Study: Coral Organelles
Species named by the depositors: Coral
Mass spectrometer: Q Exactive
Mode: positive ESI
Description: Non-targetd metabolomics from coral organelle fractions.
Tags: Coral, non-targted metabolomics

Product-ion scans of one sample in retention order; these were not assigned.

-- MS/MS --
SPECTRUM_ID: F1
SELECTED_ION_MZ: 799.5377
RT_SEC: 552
       m/z  intensity
  104.1067        151
  184.9074         80
  190.8995        157
  221.1321         88
  297.0057         76
  345.0967         87
  497.3087        329
  498.3043        190
  543.2967        107
  799.5360       1000

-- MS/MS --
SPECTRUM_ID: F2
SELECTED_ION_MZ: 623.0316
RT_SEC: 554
       m/z  intensity
  331.9539        142
  393.9676        210
  415.9730        134
  455.9844        231
  475.9924        246
  477.9890        407
  540.0051       1000
  541.0050        136
  558.0157        265
  623.0338        766

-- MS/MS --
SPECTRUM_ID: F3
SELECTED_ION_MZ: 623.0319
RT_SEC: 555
       m/z  intensity
  331.9533        144
  393.9691        269
  413.9737        229
  415.9694        146
  455.9865        226
  475.9938        282
  477.9893        503
  540.0061       1000
  558.0165        364
  623.0324        824

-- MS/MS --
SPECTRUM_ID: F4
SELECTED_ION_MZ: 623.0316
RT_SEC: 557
       m/z  intensity
  331.9520        131
  351.9564        138
  393.9717        254
  415.9720        174
  455.9852        216
  475.9921        245
  477.9893        466
  540.0055       1000
  558.0143        383
  623.0309        753

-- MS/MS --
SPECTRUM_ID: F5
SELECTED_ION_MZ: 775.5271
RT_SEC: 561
       m/z  intensity
  104.1051        107
  239.2265        125
  243.2128         60
  313.2740         64
  437.1811         74
  475.3138        109
  497.3032        481
  498.3131        134
  519.2754         73
  775.5303       1000

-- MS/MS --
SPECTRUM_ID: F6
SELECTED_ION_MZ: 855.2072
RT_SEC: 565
       m/z  intensity
  225.0450        119
  299.0610        224
  300.0616        168
  355.0715        314
  356.0714        259
  357.0641        375
  359.0252        192
  361.0272        144
  371.1016        127
  855.2134       1000

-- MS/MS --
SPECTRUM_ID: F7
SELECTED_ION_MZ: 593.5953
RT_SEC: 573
       m/z  intensity
  282.2667         48
  309.3211        176
  310.2438         48
  310.3082       1000
  311.3131        186
  327.3340         88

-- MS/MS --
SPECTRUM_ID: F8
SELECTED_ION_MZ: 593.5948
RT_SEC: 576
       m/z  intensity
  282.2753         48
  309.3249        131
  310.3092       1000
  311.3109        238
  327.3371        177
  328.3417         73

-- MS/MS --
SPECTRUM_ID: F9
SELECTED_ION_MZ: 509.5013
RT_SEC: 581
       m/z  intensity
  191.0242         59
  253.2604        177
  254.2468       1000
  255.2528        148
  271.2776        183
  281.2954        148
  282.2775        814
  283.2809         96
  299.3085        121
  310.3043        172

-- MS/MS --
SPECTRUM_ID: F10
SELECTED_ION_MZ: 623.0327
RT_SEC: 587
       m/z  intensity
  393.9678        332
  413.9774        146
  415.9697        297
  455.9865        183
  475.9935        253
  477.9840        369
  540.0051       1000
  541.0029        163
  558.0146        441
  623.0334        754

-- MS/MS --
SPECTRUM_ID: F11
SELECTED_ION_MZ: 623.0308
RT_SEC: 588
       m/z  intensity
  331.9539        138
  393.9717        299
  413.9765        203
  455.9873        195
  475.9922        293
  477.9867        434
  540.0029        953
  541.0074        199
  558.0110        407
  623.0296       1000

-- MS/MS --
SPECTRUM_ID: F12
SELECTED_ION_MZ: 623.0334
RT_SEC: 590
       m/z  intensity
  331.9545        201
  351.9576        189
  393.9695        304
  413.9770        183
  455.9847        196
  477.9912        514
  540.0067       1000
  541.0132        192
  558.0171        312
  623.0427        848

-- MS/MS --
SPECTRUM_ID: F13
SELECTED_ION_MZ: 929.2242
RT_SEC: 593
       m/z  intensity
  285.0059        143
  299.0614        175
  300.0639        183
  355.0703        226
  356.0698        160
  357.0681        159
  359.0295        146
  371.1008        158
  429.0869        205
  929.2258       1000

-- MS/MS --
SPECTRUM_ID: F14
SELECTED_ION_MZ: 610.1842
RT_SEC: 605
       m/z  intensity
  149.0452        222
  167.0555        498
  239.0947        876
  285.0072        783
  299.0624        768
  344.9765        252
  355.0701       1000
  356.0696        472
  357.0720        211
  418.9944        230

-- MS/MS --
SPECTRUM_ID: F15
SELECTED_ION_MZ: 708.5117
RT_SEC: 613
       m/z  intensity
  439.1967        250
  495.2654       1000
  496.2689        315
  497.2671        135
  551.3243        969
  552.3321        345
  607.3906        927
  608.3884        310
  663.4480        424
  664.4522        245

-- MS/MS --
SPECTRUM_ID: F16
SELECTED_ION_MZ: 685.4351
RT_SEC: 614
       m/z  intensity
  559.5305          6
  685.4342       1000

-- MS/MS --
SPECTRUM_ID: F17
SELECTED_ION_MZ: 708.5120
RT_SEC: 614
       m/z  intensity
  439.2031        196
  495.2642       1000
  496.2688        351
  551.3281        934
  552.3292        303
  553.3355         93
  607.3918        756
  608.3931        347
  663.4493        426
  664.4571        170

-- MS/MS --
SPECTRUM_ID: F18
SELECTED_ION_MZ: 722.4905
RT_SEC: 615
       m/z  intensity
  439.2027         50
  495.2656        279
  496.2726         68
  551.3290        304
  552.3336         75
  607.3909        133
  663.4530        105
  664.4454         60
  685.4371       1000
  686.4379         50

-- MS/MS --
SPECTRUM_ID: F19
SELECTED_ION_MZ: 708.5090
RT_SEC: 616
       m/z  intensity
  439.2027        205
  440.2063         68
  495.2633       1000
  496.2670        302
  551.3247        932
  552.3303        312
  607.3875        664
  608.3899        304
  663.4522        377
  664.4537        208

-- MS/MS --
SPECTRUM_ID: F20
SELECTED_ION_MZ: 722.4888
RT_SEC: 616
       m/z  intensity
  439.2007         97
  495.2640        328
  496.2630         45
  551.3267        219
  552.3275         69
  553.3387         48
  607.3906        176
  663.4542         85
  664.4542         61
  685.4334       1000

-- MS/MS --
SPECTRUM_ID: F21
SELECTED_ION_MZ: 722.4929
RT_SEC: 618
       m/z  intensity
  158.9660        127
  196.0665         76
  216.9253         82
  495.2607        114
  551.3232        232
  552.3458        113
  607.4001        170
  608.2862         77
  608.4017        110
  685.4383       1000

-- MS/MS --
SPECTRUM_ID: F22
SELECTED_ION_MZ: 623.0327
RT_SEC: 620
       m/z  intensity
  331.9513        205
  413.9729        211
  415.9705        466
  455.9864        271
  475.9778        227
  477.9884        455
  540.0082       1000
  541.0073        224
  558.0151        466
  623.0383        981

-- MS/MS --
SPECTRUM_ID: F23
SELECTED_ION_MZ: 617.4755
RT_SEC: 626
       m/z  intensity
  107.0873         42
  293.0740         41
  413.9855         44
  489.2360         44
  531.2604         42
  559.5160       1000
  560.5107        298
  561.5118        120
  615.5189         45
  615.5591        111

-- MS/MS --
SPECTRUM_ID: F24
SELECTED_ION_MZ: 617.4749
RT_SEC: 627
       m/z  intensity
  559.5162       1000
  560.4029         42
  560.5208        300
  568.2312         62
  615.5779        169

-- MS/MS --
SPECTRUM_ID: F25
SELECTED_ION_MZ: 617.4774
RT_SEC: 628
       m/z  intensity
  216.9173         70
  226.9507         56
  309.2378         49
  323.1422         59
  347.0214         49
  540.0143         98
  559.5170       1000
  560.5099        139
  561.5263         66
  615.5714        113

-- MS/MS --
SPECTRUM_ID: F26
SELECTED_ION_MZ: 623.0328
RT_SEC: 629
       m/z  intensity
  204.0579        191
  331.9460        247
  413.9833        276
  455.9805        267
  475.9977        193
  477.9872        415
  540.0056        635
  558.0101        663
  559.5076        217
  623.0320       1000

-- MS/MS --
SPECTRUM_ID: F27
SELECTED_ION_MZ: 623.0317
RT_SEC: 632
       m/z  intensity
  175.0316        207
  351.9551        182
  393.9693        171
  413.9760        220
  415.9697        209
  475.9901        177
  477.9901        265
  540.0045       1000
  558.0117        286
  623.0385        863

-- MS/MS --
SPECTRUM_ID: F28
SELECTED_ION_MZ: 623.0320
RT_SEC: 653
       m/z  intensity
  216.9245        334
  253.9673        291
  393.9781        364
  413.9813        326
  415.9804        353
  476.0086        345
  477.9815        587
  540.0084        992
  558.0178        495
  623.0303       1000

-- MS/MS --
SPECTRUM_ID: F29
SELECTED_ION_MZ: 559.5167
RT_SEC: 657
       m/z  intensity
  158.9635        102
  192.0360         81
  212.0703         70
  215.1403         71
  216.9244         78
  226.9539        164
  242.8975         72
  272.0671         71
  288.9800         80
  559.5149       1000

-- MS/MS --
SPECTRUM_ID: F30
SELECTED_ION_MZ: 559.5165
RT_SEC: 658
       m/z  intensity
  133.9880         68
  158.9693        138
  184.8850         84
  216.9236         92
  225.0606         69
  226.9466         78
  287.0010         65
  341.1483         69
  355.1613         78
  559.5159       1000

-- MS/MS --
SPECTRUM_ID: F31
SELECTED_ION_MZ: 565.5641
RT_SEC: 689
       m/z  intensity
  158.9640        106
  226.9481        303
  281.2962        119
  282.2770        871
  283.2853        105
  299.3055        104
  309.3197        140
  310.3089       1000
  311.3126        139
  327.3372        155

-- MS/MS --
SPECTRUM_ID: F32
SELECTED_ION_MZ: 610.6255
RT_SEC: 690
       m/z  intensity
  281.2952        223
  282.2773        956
  283.2822        203
  299.3042        335
  309.3247        273
  310.3097       1000
  311.3134        346
  327.3341        283
  328.3401        124
  565.5611         86

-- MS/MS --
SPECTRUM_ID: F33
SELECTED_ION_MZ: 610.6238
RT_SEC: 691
       m/z  intensity
  281.2937        151
  282.2767       1000
  283.2792        240
  299.3034        495
  309.3262        192
  310.2738        103
  310.3091        824
  311.3148        130
  327.3330        335
  328.3431        120

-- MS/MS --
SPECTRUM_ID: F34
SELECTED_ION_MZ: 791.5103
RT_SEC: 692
       m/z  intensity
  145.0070         89
  158.9153         71
  158.9640        196
  184.8833         86
  192.1099         69
  208.0574         72
  226.9506        223
  587.5480       1000
  588.5496        332
  589.5618         99

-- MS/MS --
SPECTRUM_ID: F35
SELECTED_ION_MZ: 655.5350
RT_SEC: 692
       m/z  intensity
  158.9625        119
  214.9901         51
  252.8802         51
  265.1087         55
  518.3110         79
  519.2555         60
  535.2983         52
  587.5471       1000
  588.5527        448
  589.5482         95

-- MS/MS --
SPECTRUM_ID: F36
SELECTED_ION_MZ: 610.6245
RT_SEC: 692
       m/z  intensity
  281.2940        207
  282.2771       1000
  283.2834        171
  299.3065        253
  309.3228        235
  310.3076        846
  311.3118        113
  312.3133         65
  327.3361        268
  565.5659         89

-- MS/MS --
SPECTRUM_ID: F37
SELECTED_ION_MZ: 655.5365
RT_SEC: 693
       m/z  intensity
  132.9859        190
  226.9483        116
  227.9474        126
  229.0070         67
  271.0116         71
  336.1378         76
  383.2076         66
  450.9897         67
  587.5491       1000
  588.5540        332

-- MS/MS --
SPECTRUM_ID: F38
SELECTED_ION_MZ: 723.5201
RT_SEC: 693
       m/z  intensity
  158.9643         69
  208.0620         70
  228.9482         72
  303.1116         70
  587.5433       1000
  588.5497        367
  589.5255         70
  618.4648         78
  685.4313        200
  686.4711         73

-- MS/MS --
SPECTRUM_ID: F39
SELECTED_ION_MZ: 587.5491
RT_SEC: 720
       m/z  intensity
  132.9900        104
  175.0405         53
  179.0717         46
  196.0766         47
  231.0601         43
  235.1231         44
  284.9431         47
  351.1320         46
  519.2645         47
  587.5511       1000

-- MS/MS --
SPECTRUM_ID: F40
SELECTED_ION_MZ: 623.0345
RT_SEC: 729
       m/z  intensity
  331.9592        106
  351.9613        109
  393.9665        187
  413.9760        112
  455.9847        238
  475.9934        406
  477.9963        405
  540.0044       1000
  558.0179        338
  623.0257        804

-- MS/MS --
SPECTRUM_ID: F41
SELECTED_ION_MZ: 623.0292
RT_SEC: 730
       m/z  intensity
  333.9501        100
  393.9700        134
  413.9810        161
  415.9724        119
  455.9839        146
  475.9954        191
  477.9924        277
  540.0038       1000
  558.0143        185
  623.0361        744

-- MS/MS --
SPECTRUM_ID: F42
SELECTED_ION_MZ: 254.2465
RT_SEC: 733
       m/z  intensity
  111.0751         72
  123.0544         73
  210.2179         78
  212.2038         92
  212.2378       1000
  213.2404        281
  214.1149         81
  240.1713         76
  252.1173        119
  254.2494         93

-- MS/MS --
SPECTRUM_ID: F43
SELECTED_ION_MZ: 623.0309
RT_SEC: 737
       m/z  intensity
  393.9683        234
  413.9736        157
  415.9725        203
  455.9846        291
  475.9929        186
  477.9895        315
  540.0034        914
  541.0088        156
  558.0157        348
  623.0305       1000

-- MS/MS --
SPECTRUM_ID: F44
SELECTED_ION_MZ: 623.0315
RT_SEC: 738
       m/z  intensity
  331.9512        200
  393.9689        250
  413.9754        155
  415.9722        164
  455.9866        231
  475.9957        225
  477.9883        463
  540.0061       1000
  558.0156        349
  623.0342        923

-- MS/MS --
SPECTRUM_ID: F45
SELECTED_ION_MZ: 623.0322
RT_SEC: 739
       m/z  intensity
  393.9724        222
  413.9753        142
  415.9688        136
  455.9852        251
  475.9944        287
  477.9862        378
  540.0067        937
  541.0032        134
  558.0159        288
  623.0313       1000

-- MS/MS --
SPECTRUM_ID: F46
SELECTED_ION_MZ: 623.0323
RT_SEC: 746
       m/z  intensity
  331.9532        147
  351.9595        127
  393.9695        276
  413.9745        145
  455.9867        204
  475.9918        236
  477.9892        471
  540.0054       1000
  558.0159        329
  623.0314        901

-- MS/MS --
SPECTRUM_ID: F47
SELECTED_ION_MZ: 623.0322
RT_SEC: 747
       m/z  intensity
  393.9695        221
  413.9742        130
  415.9720        143
  455.9860        199
  475.9941        237
  477.9880        378
  540.0050       1000
  541.0070        118
  558.0156        314
  623.0311        755

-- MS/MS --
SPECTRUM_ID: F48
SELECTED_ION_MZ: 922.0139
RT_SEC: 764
       m/z  intensity
  226.8823         49
  264.8752         49
  266.9079         72
  282.8816         78
  288.8784         58
  301.1419        122
  323.9132         42
  623.0232         43
  902.7330         42
  922.0106       1000

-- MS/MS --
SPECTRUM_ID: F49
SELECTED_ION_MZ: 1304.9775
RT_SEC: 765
       m/z  intensity
  683.9585        133
  685.9432         46
  701.9601       1000
  702.9609        144
  703.9587        416
  704.9586         53
  711.9559        117
  724.9724         41
 1304.9701        151

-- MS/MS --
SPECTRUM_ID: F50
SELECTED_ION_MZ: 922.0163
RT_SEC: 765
       m/z  intensity
  178.9745         51
  250.9387         60
  277.8978         40
  282.8815         77
  301.1390        133
  302.1509         56
  705.9735         39
  755.6057         42
  902.2921         41
  922.0110       1000

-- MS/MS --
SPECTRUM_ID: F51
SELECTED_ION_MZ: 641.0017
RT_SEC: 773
       m/z  intensity
  159.0718        179
  168.9472        174
  266.9158        171
  309.9398        176
  454.9883        164
  539.9896        166
  555.4435        174
  602.0250       1000
  603.0390        231
  622.0212        179

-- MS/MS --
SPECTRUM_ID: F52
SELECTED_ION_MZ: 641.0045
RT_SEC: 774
       m/z  intensity
  232.9064        117
  240.9937        131
  272.8695        113
  418.7917        117
  471.7932        161
  476.9566        119
  521.6111        136
  602.0222       1000
  603.0135        315
  622.0262        155

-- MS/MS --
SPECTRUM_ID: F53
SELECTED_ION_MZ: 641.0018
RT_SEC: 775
       m/z  intensity
  289.9418        130
  374.0237        101
  416.9228        117
  460.6625        127
  503.7263        119
  522.1943        122
  601.9636        104
  602.0225       1000
  622.0266        166
  640.9957        140

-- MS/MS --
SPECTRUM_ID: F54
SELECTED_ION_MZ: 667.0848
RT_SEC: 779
       m/z  intensity
  540.0070        102
  602.0269        108
  622.0295       1000
  623.0313        144

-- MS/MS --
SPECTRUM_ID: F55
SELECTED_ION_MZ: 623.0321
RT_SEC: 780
       m/z  intensity
  393.9700        228
  413.9763        148
  415.9717        139
  455.9854        185
  475.9929        221
  477.9890        388
  540.0051       1000
  541.0069        126
  558.0160        338
  623.0317        847

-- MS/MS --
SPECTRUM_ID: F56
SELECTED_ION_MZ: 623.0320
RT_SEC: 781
       m/z  intensity
  393.9695        237
  413.9753        150
  415.9708        123
  455.9869        204
  475.9928        239
  477.9892        393
  540.0057       1000
  541.0085        128
  558.0165        355
  623.0314        870

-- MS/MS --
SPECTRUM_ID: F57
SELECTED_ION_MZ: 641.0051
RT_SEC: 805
       m/z  intensity
  415.9680         54
  436.0133         63
  475.9845         56
  540.0233         68
  582.0114        122
  601.9329         67
  602.0204       1000
  603.0161         71
  617.9857         53
  637.9850         57

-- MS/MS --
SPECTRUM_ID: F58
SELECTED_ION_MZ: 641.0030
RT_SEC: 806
       m/z  intensity
  371.9668         68
  518.0236         88
  538.0107        120
  540.0277         91
  582.0142        112
  601.8909         99
  602.0237       1000
  603.0305        173
  622.0322         84
  640.9987        249

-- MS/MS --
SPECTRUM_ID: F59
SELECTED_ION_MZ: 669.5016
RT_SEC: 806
       m/z  intensity
  520.0005         58
  540.0021         70
  602.0240        163
  621.9621         59
  622.0286       1000
  623.0303        122

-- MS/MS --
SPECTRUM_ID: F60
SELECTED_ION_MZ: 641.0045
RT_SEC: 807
       m/z  intensity
  373.9423         95
  518.0355        127
  540.0053        206
  542.0142         99
  582.0259        113
  583.0481         98
  601.9084         94
  602.0286       1000
  603.0462        109
  622.0625        101

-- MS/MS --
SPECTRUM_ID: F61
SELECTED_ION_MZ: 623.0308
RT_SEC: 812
       m/z  intensity
  393.9687        240
  413.9756        145
  415.9703        148
  455.9864        192
  475.9918        252
  477.9882        380
  540.0048       1000
  541.0058        121
  558.0154        312
  623.0319        828

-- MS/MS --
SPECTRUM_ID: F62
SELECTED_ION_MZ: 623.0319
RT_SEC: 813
       m/z  intensity
  393.9687        255
  413.9740        162
  415.9708        130
  455.9853        212
  475.9919        235
  477.9879        405
  540.0045       1000
  541.0086        123
  558.0151        351
  623.0306        873

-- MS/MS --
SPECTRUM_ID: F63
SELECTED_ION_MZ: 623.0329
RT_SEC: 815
       m/z  intensity
  393.9692        224
  413.9755        142
  415.9717        146
  455.9865        181
  475.9926        225
  477.9884        396
  540.0056       1000
  541.0081        113
  558.0161        317
  623.0318        972

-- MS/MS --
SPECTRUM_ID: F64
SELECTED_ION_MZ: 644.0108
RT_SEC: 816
       m/z  intensity
  393.9640         73
  520.0016         99
  539.9997        113
  542.0010         78
  582.0141        140
  601.9675         85
  602.0226       1000
  603.0312        209
  639.9586        143
  644.0090        591

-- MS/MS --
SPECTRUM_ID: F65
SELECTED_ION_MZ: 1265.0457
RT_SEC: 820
       m/z  intensity
  304.2420         48
  390.8158         44
  622.0494        105
  623.0811         58
  644.0154       1000
  645.0175        182
  880.3040         47

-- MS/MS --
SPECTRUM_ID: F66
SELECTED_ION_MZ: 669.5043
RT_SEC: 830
       m/z  intensity
  455.9840         59
  475.9848         58
  477.9848         59
  540.0153        108
  540.9974         51
  558.0148         98
  602.0174        263
  621.9587         87
  622.0308       1000
  623.0279        180

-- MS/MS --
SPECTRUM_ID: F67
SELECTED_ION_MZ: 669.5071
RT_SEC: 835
       m/z  intensity
  477.9853        112
  478.9876         46
  539.9958        242
  540.9996         65
  582.0180         96
  602.0193        181
  612.5931         53
  622.0305       1000
  623.0227        185
  641.0070         50

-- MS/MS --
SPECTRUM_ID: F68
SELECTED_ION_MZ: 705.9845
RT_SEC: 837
       m/z  intensity
  237.1031         58
  272.9054         71
  582.0212        119
  602.0234        418
  623.0242        105
  639.8949         59
  644.0107       1000
  645.0316        147
  660.0002         55
  685.9865        108

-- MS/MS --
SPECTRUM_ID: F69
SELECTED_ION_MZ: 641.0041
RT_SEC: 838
       m/z  intensity
  373.9543         42
  444.8725         57
  518.0107         62
  540.0090         76
  562.0045         75
  582.0071         71
  602.0243       1000
  603.0245        221
  604.0157         42

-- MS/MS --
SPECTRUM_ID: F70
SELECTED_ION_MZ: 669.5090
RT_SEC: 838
       m/z  intensity
  248.9792         64
  393.9713         88
  396.9491         62
  475.9869         60
  539.9954         91
  558.0224         73
  602.0184        186
  622.0300       1000
  623.0227        135
  624.0187         69

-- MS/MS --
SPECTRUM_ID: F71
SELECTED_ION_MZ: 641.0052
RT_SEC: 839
       m/z  intensity
  340.0041         55
  455.9814        132
  501.0010         55
  582.0082         98
  583.7769         49
  601.9658        114
  602.0222       1000
  603.0204        271
  617.9517         59
  622.0077         79

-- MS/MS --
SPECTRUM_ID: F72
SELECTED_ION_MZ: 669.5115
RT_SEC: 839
       m/z  intensity
  477.9977         77
  540.0010        150
  540.9067         58
  558.0250         57
  582.0104         51
  602.0082        141
  621.8877         60
  621.9385         91
  622.0281       1000
  623.0337        320

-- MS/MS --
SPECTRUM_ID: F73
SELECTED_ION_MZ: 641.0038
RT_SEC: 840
       m/z  intensity
  290.8997         44
  389.8892         41
  540.0145         55
  563.0213         48
  582.0163         74
  602.0251       1000
  603.0091        111
  603.0574         52
  623.9814         44
  637.9888         46

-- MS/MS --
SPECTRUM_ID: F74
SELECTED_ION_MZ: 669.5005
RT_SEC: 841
       m/z  intensity
  142.9458         42
  338.8857         40
  477.9744         57
  540.0002         50
  582.0178         68
  602.0076        105
  621.9538         69
  622.0281       1000
  623.0262        244
  641.0106         65
